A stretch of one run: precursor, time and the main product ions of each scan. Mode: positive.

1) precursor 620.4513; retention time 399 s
89.062 391
121.068 257
133.089 831
147.084 193
149.100 79
165.095 346
177.117 368
209.123 132
221.144 93
233.196 783
234.199 134
277.223 999
278.227 209
321.251 140
491.296 149
603.424 322
604.427 129
620.451 250

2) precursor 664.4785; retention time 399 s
89.062 398
121.068 198
133.089 858
147.084 164
165.095 279
177.117 418
209.123 135
221.144 95
233.196 723
234.199 116
259.212 88
277.223 999
278.226 200
321.250 146
535.323 111
647.451 330
648.453 130
664.478 361

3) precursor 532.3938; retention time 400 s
89.062 480
121.067 558
133.088 826
147.083 287
149.099 101
165.094 599
166.098 77
177.116 345
209.121 233
233.194 914
234.198 180
277.222 999
278.225 195
321.248 115
403.239 391
404.243 96
515.367 266
516.369 83

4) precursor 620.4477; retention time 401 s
89.062 405
121.067 275
133.089 860
147.083 200
149.099 98
165.094 366
177.116 380
209.121 134
233.195 783
234.198 136
277.221 999
278.225 194
321.249 133
491.294 148
540.015 203
603.420 341
604.423 136
620.447 232

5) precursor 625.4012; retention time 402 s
331.958 5
393.978 7
413.985 5
455.994 5
475.997 6
477.997 11
540.016 25
541.017 5
558.024 9
622.038 220
623.039 58
625.401 999

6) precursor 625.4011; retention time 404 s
133.088 6
331.958 9
351.965 7
393.977 15
413.983 11
415.978 11
455.993 15
457.991 7
476.003 21
477.997 25
540.015 68
541.017 14
558.023 29
622.037 595
623.039 147
625.401 999

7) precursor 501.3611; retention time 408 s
177.074 50
227.114 51
499.279 46
499.348 999
501.362 867

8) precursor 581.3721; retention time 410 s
121.067 19
133.086 23
209.123 17
243.129 16
301.144 16
515.321 31
578.387 20
581.374 999

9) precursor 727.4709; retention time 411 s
133.089 6
177.116 7
247.209 11
291.241 6
724.524 9
725.459 17
727.470 999

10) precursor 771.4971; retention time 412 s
89.062 7
177.116 9
292.239 10
301.137 9
768.454 9
771.497 999

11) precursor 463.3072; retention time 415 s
89.062 9
112.053 7
127.039 10
156.079 10
165.094 14
171.066 8
177.118 8
215.101 7
337.168 32
435.224 7
451.237 9
460.283 7
463.308 999

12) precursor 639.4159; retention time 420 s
321.216 120
322.218 23
339.226 321
340.230 63
341.227 9
343.218 7
344.227 6
345.237 7
357.236 179
358.241 32
375.248 18
376.258 5
639.416 999

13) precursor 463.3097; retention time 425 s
111.047 12
165.092 101
166.098 18
177.096 8
186.093 12
337.169 26
345.242 36
377.197 10
463.310 999

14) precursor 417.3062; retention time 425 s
121.068 33
137.062 999
138.066 105
149.099 35
151.078 264
163.077 35
165.093 114
166.095 27
175.077 28
177.095 149
189.093 31
191.110 85
203.109 67
205.122 40
207.105 62
217.126 45
293.140 30
339.221 32

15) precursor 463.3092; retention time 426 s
137.101 19
156.076 16
165.094 241
166.095 45
337.171 34
345.240 34
346.261 36
463.308 999

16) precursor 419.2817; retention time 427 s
137.061 539
147.119 38
163.077 47
165.091 111
177.094 46
203.108 45
207.103 43
321.214 61
419.283 999

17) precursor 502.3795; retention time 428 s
103.078 551
121.067 886
165.093 999
209.121 429
233.191 556
277.220 947
502.376 429

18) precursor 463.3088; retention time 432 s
95.086 20
109.103 14
137.099 14
137.134 26
149.100 17
163.113 21
164.086 16
165.093 999
166.098 139
177.094 14
179.110 17
191.111 30
205.125 57
343.227 37
355.222 12
405.200 14
427.361 14
463.307 233

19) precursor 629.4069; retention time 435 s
89.060 39
133.088 61
144.078 49
177.115 51
210.119 26
544.342 25
585.382 55
586.380 25
626.403 93
627.411 41
629.404 999

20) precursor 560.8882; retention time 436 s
89.062 359
102.066 78
133.088 999
144.079 216
165.095 109
166.094 167
177.115 370
199.130 77
221.147 129
232.133 97
305.255 100
375.207 78
519.332 81
525.299 143

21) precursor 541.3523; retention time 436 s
89.061 52
133.089 101
144.078 53
166.096 20
177.114 74
210.119 13
331.172 15
481.295 14
481.370 48
482.371 24
538.351 73
538.842 16
539.346 27
541.353 999

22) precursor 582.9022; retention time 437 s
89.061 202
133.088 224
144.081 92
165.094 126
177.116 159
541.358 229
541.861 126
543.336 131
561.346 105
581.372 999

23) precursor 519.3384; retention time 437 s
89.061 73
128.956 23
133.087 88
144.078 24
155.101 14
166.094 26
177.115 33
188.107 18
289.169 17
331.174 22
481.274 25
481.371 38
516.337 24
516.830 22
517.333 20
519.339 999

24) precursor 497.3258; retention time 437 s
89.060 76
128.953 29
133.087 109
144.078 73
177.113 45
481.273 38
494.319 74
497.325 999

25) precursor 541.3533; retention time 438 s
89.061 96
133.090 35
166.093 67
177.118 33
481.366 35
538.347 85
541.352 999

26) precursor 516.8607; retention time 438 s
89.061 506
102.070 138
133.088 999
144.081 158
166.092 269
177.115 456
188.105 168

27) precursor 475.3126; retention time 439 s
89.061 85
133.089 103
134.091 55
144.078 51
165.094 124
166.092 42
177.114 43
188.100 34
205.124 37
307.117 38
333.188 52
472.803 54
473.346 57
475.311 999

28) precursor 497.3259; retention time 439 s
89.061 142
102.068 53
133.090 87
144.080 54
177.115 56
289.156 48
497.323 999

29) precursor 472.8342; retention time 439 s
89.061 999
133.088 784
134.094 172
147.122 195
165.093 284
166.091 206
177.114 322

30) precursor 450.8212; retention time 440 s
89.062 522
133.088 609
151.077 211
449.292 999

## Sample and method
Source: Homo sapiens
Mass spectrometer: maXis
Preparation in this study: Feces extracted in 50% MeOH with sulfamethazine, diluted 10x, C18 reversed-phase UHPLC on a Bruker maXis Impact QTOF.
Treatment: with buffer
Method: C18 RP-UHPLC, Bruker maXis Impact
Extract: 50% methanol
Material: feces
Clinical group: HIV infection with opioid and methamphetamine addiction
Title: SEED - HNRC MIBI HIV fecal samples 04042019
